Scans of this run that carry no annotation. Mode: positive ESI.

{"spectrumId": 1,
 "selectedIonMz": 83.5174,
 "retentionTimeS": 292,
 "mz_values": [56.050,52.210],
 "intensity_values": [100,25]}

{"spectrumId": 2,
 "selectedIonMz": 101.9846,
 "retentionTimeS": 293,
 "mz_values": [56.965,79.018,88.024,70.013],
 "intensity_values": [100,46,23,12]}

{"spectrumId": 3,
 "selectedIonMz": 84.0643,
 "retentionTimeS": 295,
 "mz_values": [56.050,67.949],
 "intensity_values": [100,3]}

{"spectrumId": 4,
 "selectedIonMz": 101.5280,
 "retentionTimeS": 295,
 "mz_values": [56.965,79.018,70.013,88.024],
 "intensity_values": [100,52,18,16]}

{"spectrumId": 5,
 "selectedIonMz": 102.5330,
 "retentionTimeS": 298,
 "mz_values": [56.966,79.018,88.024,70.013],
 "intensity_values": [100,43,20,11]}

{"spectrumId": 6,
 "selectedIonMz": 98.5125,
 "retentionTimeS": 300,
 "mz_values": [56.965],
 "intensity_values": [100]}

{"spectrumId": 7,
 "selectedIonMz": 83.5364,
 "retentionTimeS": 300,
 "mz_values": [56.050],
 "intensity_values": [100]}

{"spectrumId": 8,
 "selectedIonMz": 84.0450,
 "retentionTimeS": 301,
 "mz_values": [84.045,56.050,67.055,52.036],
 "intensity_values": [100,23,1,1]}

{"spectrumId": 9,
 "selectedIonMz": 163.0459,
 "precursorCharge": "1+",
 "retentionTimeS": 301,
 "mz_values": [140.030,163.046,139.982,116.966,80.945,122.019,138.034,84.960,105.034],
 "intensity_values": [100,57,20,12,8,7,7,4,4]}

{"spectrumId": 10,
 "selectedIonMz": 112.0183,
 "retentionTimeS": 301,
 "mz_values": [77.013,89.002,56.965,98.008,61.040,68.008,86.018,95.024,88.024],
 "intensity_values": [100,74,70,46,31,28,28,7,6]}

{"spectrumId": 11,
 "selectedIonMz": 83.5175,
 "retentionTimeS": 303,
 "mz_values": [56.050,71.292,52.879,59.449,64.219],
 "intensity_values": [100,36,19,19,19]}

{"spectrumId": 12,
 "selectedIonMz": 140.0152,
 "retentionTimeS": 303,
 "mz_values": [74.097,56.965,114.089,116.972,57.936,80.945],
 "intensity_values": [100,33,10,5,2,2]}

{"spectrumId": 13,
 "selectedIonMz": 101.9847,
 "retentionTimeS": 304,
 "mz_values": [56.965,79.018,88.024,70.013],
 "intensity_values": [100,53,27,12]}

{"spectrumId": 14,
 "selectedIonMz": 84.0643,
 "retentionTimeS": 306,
 "mz_values": [56.050,69.058],
 "intensity_values": [100,3]}

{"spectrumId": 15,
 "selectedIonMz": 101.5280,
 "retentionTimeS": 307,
 "mz_values": [56.965,79.018,70.013,88.024],
 "intensity_values": [100,52,17,16]}

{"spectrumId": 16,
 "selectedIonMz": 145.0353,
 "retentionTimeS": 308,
 "mz_values": [122.019,145.035,97.008,78.998,121.966,60.987,104.009,140.030,84.960],
 "intensity_values": [100,12,10,7,5,4,4,3,2]}

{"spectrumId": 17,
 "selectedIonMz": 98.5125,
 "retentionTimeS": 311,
 "mz_values": [56.965],
 "intensity_values": [100]}

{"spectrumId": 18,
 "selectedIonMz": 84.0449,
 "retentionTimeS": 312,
 "mz_values": [84.045,56.050,71.102],
 "intensity_values": [100,20,1]}

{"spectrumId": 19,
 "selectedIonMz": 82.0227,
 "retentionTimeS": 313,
 "mz_values": [56.965,55.015,64.986],
 "intensity_values": [100,3,3]}

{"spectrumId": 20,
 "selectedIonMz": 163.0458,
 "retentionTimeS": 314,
 "mz_values": [140.030,163.046,139.982,116.966,84.960,80.946,122.019,138.034,105.034],
 "intensity_values": [100,62,22,11,7,7,7,7,5]}

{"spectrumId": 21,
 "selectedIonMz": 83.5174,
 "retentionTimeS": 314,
 "mz_values": [56.050,77.941,76.224,60.159,61.343,67.498],
 "intensity_values": [100,25,24,21,20,20]}

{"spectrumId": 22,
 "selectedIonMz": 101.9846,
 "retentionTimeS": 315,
 "mz_values": [56.965,79.018,88.024,70.013],
 "intensity_values": [100,48,24,13]}

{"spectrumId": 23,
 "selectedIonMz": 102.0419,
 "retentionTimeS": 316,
 "mz_values": [56.965,79.018,88.024,70.013],
 "intensity_values": [100,52,23,12]}

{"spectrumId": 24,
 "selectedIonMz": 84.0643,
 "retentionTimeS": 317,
 "mz_values": [56.050],
 "intensity_values": [100]}

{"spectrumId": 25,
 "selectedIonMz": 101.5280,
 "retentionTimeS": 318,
 "mz_values": [56.965,79.018,70.013,88.024,59.061],
 "intensity_values": [100,47,16,16,2]}

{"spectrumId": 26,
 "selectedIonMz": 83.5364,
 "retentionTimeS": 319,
 "mz_values": [56.050,73.050,51.399,53.238],
 "intensity_values": [100,42,38,37]}

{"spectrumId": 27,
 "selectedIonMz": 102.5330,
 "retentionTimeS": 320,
 "mz_values": [56.965,79.018,88.024,70.013],
 "intensity_values": [100,44,18,9]}

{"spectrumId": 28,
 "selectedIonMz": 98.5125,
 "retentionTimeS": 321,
 "mz_values": [56.965,70.066],
 "intensity_values": [100,2]}

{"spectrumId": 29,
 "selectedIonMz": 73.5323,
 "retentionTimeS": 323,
 "mz_values": [56.050,57.034,57.956,52.705],
 "intensity_values": [100,38,8,7]}

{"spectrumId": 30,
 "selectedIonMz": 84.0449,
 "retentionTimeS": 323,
 "mz_values": [84.045,56.050,67.055],
 "intensity_values": [100,21,1]}

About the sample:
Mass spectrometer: Q Exactive Plus
Method: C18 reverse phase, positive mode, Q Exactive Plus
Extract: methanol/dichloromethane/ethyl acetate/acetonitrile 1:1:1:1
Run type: standard
Project: Universtiy of Oklahoma USA soils 2019
Keywords: soil, citizen science
MassIVE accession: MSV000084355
